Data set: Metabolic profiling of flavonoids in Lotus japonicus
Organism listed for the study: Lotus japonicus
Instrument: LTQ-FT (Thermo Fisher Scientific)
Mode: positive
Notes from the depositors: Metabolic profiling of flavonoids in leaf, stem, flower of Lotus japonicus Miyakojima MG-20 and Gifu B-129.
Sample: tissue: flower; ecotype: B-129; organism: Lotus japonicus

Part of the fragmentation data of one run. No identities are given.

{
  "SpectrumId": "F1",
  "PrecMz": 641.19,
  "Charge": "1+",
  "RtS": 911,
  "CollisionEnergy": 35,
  "m_z": [624.17,623.14,513.05,512.05,494.03,384.19,383.09],
  "rel": [0.04,0.14,0.16,1.00,0.04,0.13,0.81]
}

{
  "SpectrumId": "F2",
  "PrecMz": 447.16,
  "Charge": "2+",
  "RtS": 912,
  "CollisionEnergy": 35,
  "m_z": [321.79,321.12],
  "rel": [0.10,1.00]
}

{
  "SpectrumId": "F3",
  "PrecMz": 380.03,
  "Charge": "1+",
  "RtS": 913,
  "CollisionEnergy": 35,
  "m_z": [313.09,311.97,311.03,309.99],
  "rel": [0.11,1.00,0.42,0.16]
}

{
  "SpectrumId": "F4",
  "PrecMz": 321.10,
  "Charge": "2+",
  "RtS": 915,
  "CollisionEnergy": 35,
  "m_z": [552.14,514.08,513.24,512.09,423.18,385.20,384.22,383.14,313.33,312.39,303.35,290.67,289.59,280.51,276.86,257.68,256.70,248.71,247.69,238.51,198.24,130.05],
  "rel": [0.08,0.04,0.13,0.72,0.06,0.08,0.09,0.78,0.11,0.30,0.06,0.05,0.10,0.04,0.05,0.07,1.00,0.05,0.13,0.05,0.05,0.53]
}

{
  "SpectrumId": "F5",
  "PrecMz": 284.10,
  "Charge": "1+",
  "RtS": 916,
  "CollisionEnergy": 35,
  "m_z": [153.23,152.07],
  "rel": [0.05,1.00]
}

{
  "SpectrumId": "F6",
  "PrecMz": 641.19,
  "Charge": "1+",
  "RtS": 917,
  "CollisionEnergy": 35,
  "m_z": [624.19,623.12,513.15,512.09,494.25,384.14,383.11],
  "rel": [0.06,0.15,0.17,1.00,0.04,0.15,1.00]
}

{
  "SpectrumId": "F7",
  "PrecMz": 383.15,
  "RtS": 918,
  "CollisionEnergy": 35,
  "m_z": [366.19,365.17,348.11,347.11,329.17,313.95,299.27,264.16,263.09,245.11,227.11,221.11,217.10,203.08,145.25],
  "rel": [0.16,1.00,0.10,0.12,0.04,0.22,0.03,0.08,0.67,0.09,0.06,0.12,0.06,0.09,0.04]
}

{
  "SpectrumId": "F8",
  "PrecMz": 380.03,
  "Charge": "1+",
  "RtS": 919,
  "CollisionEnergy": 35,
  "m_z": [313.08,311.96,310.96,309.95],
  "rel": [0.10,1.00,0.40,0.19]
}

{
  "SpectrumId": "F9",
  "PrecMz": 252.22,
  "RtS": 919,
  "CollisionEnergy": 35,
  "m_z": [243.56,235.29,234.11,232.97,209.92,208.02,207.03,175.03,173.08,136.20],
  "rel": [0.05,0.03,0.05,0.09,0.04,0.11,1.00,0.09,0.04,0.04]
}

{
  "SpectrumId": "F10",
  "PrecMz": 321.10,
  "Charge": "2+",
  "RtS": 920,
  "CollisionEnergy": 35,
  "m_z": [553.16,552.11,514.12,513.01,512.05,494.25,423.16,385.12,384.04,383.08,313.41,312.50,303.16,289.76,280.73,257.62,256.63,247.63,238.62,193.14,131.10,130.07],
  "rel": [0.07,0.16,0.12,0.13,0.75,0.04,0.11,0.10,0.24,1.00,0.14,0.68,0.05,0.26,0.15,0.19,0.99,0.15,0.12,0.13,0.06,0.86]
}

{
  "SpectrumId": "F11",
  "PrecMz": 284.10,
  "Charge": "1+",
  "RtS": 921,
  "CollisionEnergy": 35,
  "m_z": [153.12,152.10],
  "rel": [0.04,1.00]
}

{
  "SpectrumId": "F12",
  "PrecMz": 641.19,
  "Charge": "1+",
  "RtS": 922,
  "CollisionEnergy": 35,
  "m_z": [624.20,623.18,513.10,512.11,494.27,384.11,383.09],
  "rel": [0.04,0.19,0.19,1.00,0.03,0.12,0.95]
}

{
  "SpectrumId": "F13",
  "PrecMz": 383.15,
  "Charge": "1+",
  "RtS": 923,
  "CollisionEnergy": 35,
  "m_z": [366.15,365.13,348.16,347.08,329.13,314.98,313.96,299.21,264.00,263.11,245.15,227.06,221.12,217.14,203.12,145.11],
  "rel": [0.18,1.00,0.08,0.15,0.04,0.04,0.25,0.03,0.10,0.68,0.11,0.05,0.10,0.08,0.11,0.04]
}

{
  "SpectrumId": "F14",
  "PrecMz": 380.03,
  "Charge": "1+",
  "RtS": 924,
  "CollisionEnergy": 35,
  "m_z": [313.07,311.97,311.03,309.96],
  "rel": [0.11,1.00,0.45,0.14]
}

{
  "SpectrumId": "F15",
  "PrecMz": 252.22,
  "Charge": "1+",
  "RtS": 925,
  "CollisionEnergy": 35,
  "m_z": [236.01,234.94,234.06,233.04,215.03,211.02,208.18,207.08,175.11,136.20],
  "rel": [0.04,0.03,0.07,0.12,0.04,0.03,0.10,1.00,0.09,0.12]
}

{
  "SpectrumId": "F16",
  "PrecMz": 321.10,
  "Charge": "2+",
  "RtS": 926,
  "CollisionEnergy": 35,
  "m_z": [552.23,514.15,513.19,512.12,423.01,385.21,384.04,383.04,313.36,312.50,303.27,302.02,289.72,280.24,276.95,257.67,256.72,247.66,238.75,193.05,131.15,130.07],
  "rel": [0.08,0.06,0.12,0.50,0.08,0.09,0.13,0.74,0.08,0.55,0.05,0.04,0.22,0.06,0.05,0.13,1.00,0.09,0.05,0.14,0.07,0.66]
}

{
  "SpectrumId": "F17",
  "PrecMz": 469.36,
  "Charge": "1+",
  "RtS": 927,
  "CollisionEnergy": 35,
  "m_z": [452.05,450.96,449.99,425.20,424.05,422.07,373.30,340.07,331.07,329.32,321.10,296.94,235.31,222.14,221.07,204.10,203.11,175.04,158.21,157.10],
  "rel": [0.04,0.09,0.06,0.04,0.04,0.05,0.06,0.06,0.04,0.13,0.04,0.03,0.05,0.08,1.00,0.05,0.37,0.07,0.04,0.04]
}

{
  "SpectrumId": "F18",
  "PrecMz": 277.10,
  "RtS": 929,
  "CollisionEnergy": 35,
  "m_z": [260.03,259.08,258.41,237.02,235.13,233.93,217.22,202.02,185.16,184.12,158.00,149.04,148.02,140.07,130.08,115.10],
  "rel": [0.05,0.22,0.05,0.16,0.04,0.05,0.05,0.09,0.04,0.36,0.06,0.06,1.00,0.08,0.12,0.03]
}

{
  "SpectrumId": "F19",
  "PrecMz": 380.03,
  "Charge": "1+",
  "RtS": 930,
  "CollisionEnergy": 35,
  "m_z": [312.94,311.90,310.97,309.96],
  "rel": [0.13,1.00,0.45,0.17]
}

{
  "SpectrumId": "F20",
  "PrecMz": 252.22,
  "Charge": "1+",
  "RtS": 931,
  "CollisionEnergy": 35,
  "m_z": [236.02,235.10,234.05,232.87,214.86,208.16,207.08,194.92,175.09,173.10,136.17],
  "rel": [0.04,0.04,0.07,0.15,0.03,0.11,1.00,0.05,0.07,0.03,0.10]
}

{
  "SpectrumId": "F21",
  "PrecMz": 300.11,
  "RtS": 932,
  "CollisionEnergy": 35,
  "m_z": [283.32,281.15,273.28,253.16,243.20,242.09,224.19,185.04,170.12,152.06],
  "rel": [0.03,0.14,0.08,0.03,0.08,1.00,0.08,0.17,0.54,0.08]
}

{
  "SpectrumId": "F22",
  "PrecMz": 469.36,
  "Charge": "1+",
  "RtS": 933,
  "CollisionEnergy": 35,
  "m_z": [453.16,452.08,451.13,450.20,449.26,422.95,421.86,410.22,394.09,371.13,343.33,340.15,335.91,331.85,330.81,329.75,328.90,297.17,235.25,221.09,203.06,175.12],
  "rel": [0.12,0.19,0.16,0.25,0.11,0.13,0.10,0.09,0.15,0.24,0.10,0.47,0.13,0.16,0.16,1.00,0.40,0.14,0.36,0.92,0.43,0.11]
}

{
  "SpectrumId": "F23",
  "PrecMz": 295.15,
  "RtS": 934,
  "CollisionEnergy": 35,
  "m_z": [278.13,250.06,249.03,180.17],
  "rel": [0.27,0.17,1.00,0.06]
}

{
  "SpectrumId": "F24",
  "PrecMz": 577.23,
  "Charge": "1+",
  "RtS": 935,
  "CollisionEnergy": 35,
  "m_z": [549.30,437.76,436.86,435.91,300.08,299.25],
  "rel": [0.03,0.06,0.19,0.04,1.00,0.04]
}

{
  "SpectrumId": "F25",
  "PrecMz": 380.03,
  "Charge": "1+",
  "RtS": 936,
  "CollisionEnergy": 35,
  "m_z": [313.02,311.93,310.95,309.94],
  "rel": [0.13,1.00,0.43,0.20]
}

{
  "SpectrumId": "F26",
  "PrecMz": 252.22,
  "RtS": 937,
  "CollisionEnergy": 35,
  "m_z": [235.10,234.06,232.99,208.05,207.05,195.09,194.47,175.04,174.01,162.98],
  "rel": [0.05,0.06,0.09,0.09,1.00,0.04,0.03,0.07,0.03,0.05]
}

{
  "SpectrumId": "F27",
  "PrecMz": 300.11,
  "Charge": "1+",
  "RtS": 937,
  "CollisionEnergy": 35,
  "m_z": [283.26,281.16,274.12,273.20,254.81,253.26,243.15,242.04,240.76,234.60,224.11,207.00,186.04,185.10,183.99,170.03,151.92,137.07,111.07],
  "rel": [0.08,0.17,0.04,0.26,0.10,0.06,0.04,1.00,0.10,0.03,0.05,0.04,0.10,0.85,0.04,0.41,0.06,0.04,0.05]
}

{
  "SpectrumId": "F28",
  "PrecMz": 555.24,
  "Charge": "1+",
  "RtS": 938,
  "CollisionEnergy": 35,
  "m_z": [548.16,547.39,542.70,542.00,539.18,538.27,537.05,533.63,531.44,485.00,474.05,466.76,457.12,443.63,440.19,439.19,426.13,417.21,416.18,415.39,406.65,392.22],
  "rel": [0.31,0.71,0.38,0.27,0.44,0.91,0.78,0.61,0.82,0.30,0.33,0.32,0.50,0.45,0.46,0.27,0.41,0.70,0.98,1.00,0.30,0.48]
}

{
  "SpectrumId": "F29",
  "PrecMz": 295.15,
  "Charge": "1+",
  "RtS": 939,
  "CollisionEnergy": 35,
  "m_z": [278.07,250.24,249.05,180.12],
  "rel": [0.37,0.15,1.00,0.08]
}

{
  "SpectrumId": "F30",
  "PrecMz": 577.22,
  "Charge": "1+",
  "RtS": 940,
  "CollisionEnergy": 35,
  "m_z": [437.67,437.01,436.29,300.05],
  "rel": [0.08,0.09,0.05,1.00]
}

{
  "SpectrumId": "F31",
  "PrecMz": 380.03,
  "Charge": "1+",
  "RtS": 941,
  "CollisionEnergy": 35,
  "m_z": [312.89,311.91,310.97,309.96],
  "rel": [0.13,1.00,0.45,0.17]
}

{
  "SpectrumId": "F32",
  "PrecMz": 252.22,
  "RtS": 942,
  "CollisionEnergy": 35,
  "m_z": [234.08,232.92,208.20,207.10,175.07],
  "rel": [0.04,0.04,0.07,1.00,0.07]
}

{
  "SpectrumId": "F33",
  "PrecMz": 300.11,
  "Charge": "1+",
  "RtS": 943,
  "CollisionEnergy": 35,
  "m_z": [283.10,282.08,281.10,278.73,273.05,272.22,260.06,259.26,258.01,252.99,247.40,242.74,241.93,240.33,239.55,223.06,193.34,186.24,185.11,118.76,111.10,102.11],
  "rel": [0.18,0.10,0.10,0.05,0.39,0.05,0.05,0.05,0.11,0.08,0.06,0.04,0.32,0.08,0.62,0.05,0.10,0.11,1.00,0.10,0.05,0.04]
}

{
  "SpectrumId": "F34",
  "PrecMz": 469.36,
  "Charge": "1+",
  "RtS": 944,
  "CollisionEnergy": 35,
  "m_z": [459.13,453.24,452.15,451.10,450.07,427.13,424.29,423.15,422.01,410.02,408.91,374.20,358.79,340.18,331.34,330.26,329.53,328.69,297.21,255.25,237.04,235.37],
  "rel": [0.32,0.27,0.40,0.94,0.50,0.31,0.32,0.43,0.38,0.31,0.31,0.47,0.33,0.79,0.44,0.49,1.00,0.36,0.25,0.40,0.52,0.31]
}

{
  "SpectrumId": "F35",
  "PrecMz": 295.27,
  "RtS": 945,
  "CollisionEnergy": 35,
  "m_z": [278.08,250.06,249.02],
  "rel": [0.18,0.15,1.00]
}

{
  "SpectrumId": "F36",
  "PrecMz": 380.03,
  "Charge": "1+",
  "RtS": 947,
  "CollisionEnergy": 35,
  "m_z": [312.94,311.94,310.94,309.94,269.76],
  "rel": [0.12,1.00,0.43,0.16,0.14]
}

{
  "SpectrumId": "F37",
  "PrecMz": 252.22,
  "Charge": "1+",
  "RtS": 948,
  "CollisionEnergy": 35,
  "m_z": [235.16,234.04,232.99,208.08,207.01,175.06,174.10,173.15],
  "rel": [0.03,0.03,0.03,0.08,1.00,0.07,0.04,0.04]
}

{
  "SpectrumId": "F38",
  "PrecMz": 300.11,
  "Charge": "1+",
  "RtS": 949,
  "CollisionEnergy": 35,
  "m_z": [291.36,285.32,283.20,282.00,278.78,273.19,269.73,260.29,257.80,253.08,242.00,241.06,239.63,237.95,236.97,227.39,222.11,211.64,207.24,185.18,180.92,111.04],
  "rel": [0.11,0.04,0.28,0.15,0.12,0.76,0.14,0.07,0.07,0.09,0.07,0.08,0.14,0.04,0.04,0.13,0.04,0.07,0.06,1.00,0.05,0.05]
}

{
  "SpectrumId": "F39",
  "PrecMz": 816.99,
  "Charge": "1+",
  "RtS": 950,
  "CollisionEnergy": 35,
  "m_z": [619.06,536.10,534.95,533.94,533.21,531.91,459.54,457.46,455.52,444.07,442.92,441.99,441.11,439.99,439.29,437.91,347.95,345.91,343.90,244.08,242.04],
  "rel": [0.06,0.05,0.04,0.15,0.03,0.06,0.04,0.11,0.05,0.03,0.04,0.37,0.23,1.00,0.16,0.47,0.06,0.20,0.09,0.05,0.07]
}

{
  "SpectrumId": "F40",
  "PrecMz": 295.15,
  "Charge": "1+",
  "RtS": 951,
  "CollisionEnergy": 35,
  "m_z": [279.18,278.08,250.04,249.06,180.07,163.07],
  "rel": [0.04,0.56,0.13,1.00,0.04,0.03]
}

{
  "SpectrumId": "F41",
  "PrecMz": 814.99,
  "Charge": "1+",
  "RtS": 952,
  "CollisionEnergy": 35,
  "m_z": [619.03,617.24,533.96,531.91,457.54,455.48,442.00,440.98,439.98,439.10,437.90,348.03,346.00,343.97,341.88,242.02],
  "rel": [0.04,0.03,0.15,0.15,0.13,0.11,0.17,0.09,0.95,0.18,1.00,0.04,0.17,0.19,0.04,0.13]
}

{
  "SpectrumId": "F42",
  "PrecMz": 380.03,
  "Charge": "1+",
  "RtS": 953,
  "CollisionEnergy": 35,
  "m_z": [312.98,311.98,311.00,310.01,269.69],
  "rel": [0.13,1.00,0.44,0.24,0.20]
}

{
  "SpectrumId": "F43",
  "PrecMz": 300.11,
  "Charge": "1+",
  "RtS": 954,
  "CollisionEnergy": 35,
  "m_z": [292.22,283.28,281.18,274.10,273.14,272.49,270.03,260.15,259.35,257.51,256.29,241.88,239.86,234.38,192.96,185.07,111.00],
  "rel": [0.06,0.12,0.15,0.09,0.72,0.05,0.06,0.06,0.06,0.04,0.07,0.17,0.06,0.04,0.04,1.00,0.05]
}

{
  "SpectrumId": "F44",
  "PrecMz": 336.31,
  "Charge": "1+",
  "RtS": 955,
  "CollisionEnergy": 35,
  "m_z": [250.11,249.05,172.96,130.20],
  "rel": [0.06,1.00,0.04,0.04]
}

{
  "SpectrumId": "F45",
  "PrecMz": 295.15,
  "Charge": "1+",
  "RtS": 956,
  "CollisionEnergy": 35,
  "m_z": [279.16,278.05,250.04,249.00,180.04,163.09,144.94,88.10],
  "rel": [0.10,1.00,0.12,0.92,0.06,0.07,0.04,0.05]
}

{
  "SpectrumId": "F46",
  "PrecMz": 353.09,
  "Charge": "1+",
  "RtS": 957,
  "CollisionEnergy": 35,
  "m_z": [342.74,335.09,334.14,317.16,311.14,307.91,306.98,306.19,291.67,268.03,265.16,263.26,255.50,252.22,245.32,220.47,219.70,192.25,191.03,185.10,174.15,169.00],
  "rel": [0.13,0.41,0.17,0.20,0.05,0.09,0.18,0.06,0.08,0.15,0.07,0.07,0.07,0.06,0.07,0.07,0.11,0.07,0.33,1.00,0.11,0.06]
}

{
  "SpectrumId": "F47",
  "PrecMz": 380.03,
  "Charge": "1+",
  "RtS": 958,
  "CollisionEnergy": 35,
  "m_z": [313.07,311.98,311.09,309.92],
  "rel": [0.13,1.00,0.64,0.21]
}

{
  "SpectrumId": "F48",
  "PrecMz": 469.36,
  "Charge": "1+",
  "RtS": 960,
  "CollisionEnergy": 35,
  "m_z": [452.09,451.11,450.19,426.98,424.07,388.18,387.10,386.05,385.33,383.92,381.10,355.04,354.03,335.18,330.93,329.43,312.90,305.16,302.16,299.87,297.14,235.27],
  "rel": [0.29,0.36,0.45,0.33,0.28,0.17,0.28,0.73,0.42,0.15,0.24,0.16,0.13,0.14,0.28,0.55,0.23,0.19,0.17,0.17,0.25,1.00]
}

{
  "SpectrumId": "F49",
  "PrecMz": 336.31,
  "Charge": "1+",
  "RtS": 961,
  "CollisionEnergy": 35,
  "m_z": [250.12,249.05,173.04,130.21],
  "rel": [0.09,1.00,0.04,0.03]
}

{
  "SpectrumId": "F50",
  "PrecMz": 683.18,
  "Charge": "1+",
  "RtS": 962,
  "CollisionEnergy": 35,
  "m_z": [516.08,515.13,353.12],
  "rel": [0.04,0.03,1.00]
}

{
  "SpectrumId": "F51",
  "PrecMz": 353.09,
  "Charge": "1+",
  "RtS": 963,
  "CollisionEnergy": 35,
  "m_z": [342.16,336.06,335.17,334.25,323.53,316.85,293.60,271.51,267.87,220.29,206.34,192.18,191.09,186.20,185.10,174.28],
  "rel": [0.11,0.13,0.17,0.10,0.04,0.08,0.11,0.12,0.10,0.08,0.05,0.16,0.42,0.04,1.00,0.05]
}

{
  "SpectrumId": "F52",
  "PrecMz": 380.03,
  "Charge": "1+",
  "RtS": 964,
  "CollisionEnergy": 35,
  "m_z": [312.91,311.95,310.98,310.02],
  "rel": [0.13,1.00,0.38,0.29]
}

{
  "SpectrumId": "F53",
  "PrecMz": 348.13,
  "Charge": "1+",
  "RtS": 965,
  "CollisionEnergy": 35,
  "m_z": [330.61,185.88,180.11,169.97,168.97,151.06,123.02],
  "rel": [0.09,0.09,0.10,0.08,1.00,0.26,0.15]
}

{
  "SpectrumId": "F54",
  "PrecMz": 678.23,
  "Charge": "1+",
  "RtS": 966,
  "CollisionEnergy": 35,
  "m_z": [661.02,528.83,517.41,515.29,512.86,510.83,459.62,443.97,442.97,441.91,441.28,348.13,347.27,316.80,301.25,300.17,299.05,298.24,297.08,295.25,234.22,233.28],
  "rel": [0.06,0.04,0.04,0.05,0.06,0.06,0.07,0.12,0.14,0.49,0.06,0.22,0.12,0.04,0.06,0.27,1.00,0.21,0.63,0.05,0.12,0.62]
}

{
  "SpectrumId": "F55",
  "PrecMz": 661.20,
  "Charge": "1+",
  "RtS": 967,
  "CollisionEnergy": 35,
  "m_z": [644.09,643.16,642.20,641.11,577.07,550.66,549.15,545.95,499.31,498.30,496.97,495.20,393.17,384.99,384.09,377.97,375.18,367.00,332.11,331.09,330.07,329.08],
  "rel": [0.07,0.15,0.10,0.15,0.06,0.09,0.06,0.23,0.10,0.07,0.12,0.18,0.05,1.00,0.08,0.09,0.06,0.45,0.08,0.46,0.25,0.17]
}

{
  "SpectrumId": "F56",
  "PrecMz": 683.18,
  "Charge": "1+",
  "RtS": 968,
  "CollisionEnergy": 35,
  "m_z": [516.64,353.08],
  "rel": [0.04,1.00]
}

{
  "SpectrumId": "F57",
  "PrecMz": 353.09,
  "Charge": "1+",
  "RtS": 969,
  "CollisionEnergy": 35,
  "m_z": [343.19,342.01,338.66,335.01,333.98,318.11,312.00,307.10,294.17,275.37,268.54,219.90,191.14,186.30,185.06],
  "rel": [0.04,0.03,0.09,0.08,0.20,0.09,0.04,0.06,0.05,0.05,0.04,0.06,0.16,0.07,1.00]
}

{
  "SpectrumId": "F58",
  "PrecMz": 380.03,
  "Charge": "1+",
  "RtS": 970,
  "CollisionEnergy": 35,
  "m_z": [313.08,311.98,310.97,310.00],
  "rel": [0.10,1.00,0.40,0.20]
}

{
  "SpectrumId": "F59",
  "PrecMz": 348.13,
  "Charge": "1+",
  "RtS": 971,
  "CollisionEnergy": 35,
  "m_z": [330.66,186.08,180.02,169.97,168.97,151.05,123.05],
  "rel": [0.06,0.09,0.08,0.07,1.00,0.23,0.16]
}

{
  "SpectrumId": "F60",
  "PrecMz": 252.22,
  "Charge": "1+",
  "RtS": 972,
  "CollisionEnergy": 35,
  "m_z": [235.16,234.07,233.10,208.01,207.03,206.41,175.16,174.05],
  "rel": [0.06,0.04,0.04,0.11,1.00,0.07,0.07,0.03]
}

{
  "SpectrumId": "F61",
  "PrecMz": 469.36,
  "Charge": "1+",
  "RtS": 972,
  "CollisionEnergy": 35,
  "m_z": [452.04,450.93,449.98,427.77,426.64,425.13,424.09,394.32,388.25,386.98,385.89,384.93,321.00,308.26,307.24,303.86,302.82,300.12,297.23,289.09,234.98,220.00],
  "rel": [0.44,0.61,0.57,0.38,1.00,0.24,0.20,0.31,0.31,0.88,0.42,0.22,0.43,0.21,0.40,0.34,0.77,0.27,0.21,0.32,0.43,0.27]
}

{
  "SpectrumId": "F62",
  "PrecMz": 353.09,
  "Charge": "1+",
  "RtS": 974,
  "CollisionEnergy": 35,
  "m_z": [343.25,336.22,335.15,333.68,324.24,317.10,312.73,311.59,310.81,309.03,308.02,307.09,293.42,292.16,284.37,279.53,272.25,257.06,219.94,192.16,190.94,185.05],
  "rel": [0.11,0.21,0.67,0.22,0.07,0.10,0.17,0.10,0.18,0.10,0.39,0.11,0.09,0.18,0.08,0.14,0.09,0.30,0.08,0.08,0.21,1.00]
}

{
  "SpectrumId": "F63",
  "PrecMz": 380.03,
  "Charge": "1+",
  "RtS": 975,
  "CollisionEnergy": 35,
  "m_z": [313.03,311.89,310.95,309.95],
  "rel": [0.13,1.00,0.41,0.15]
}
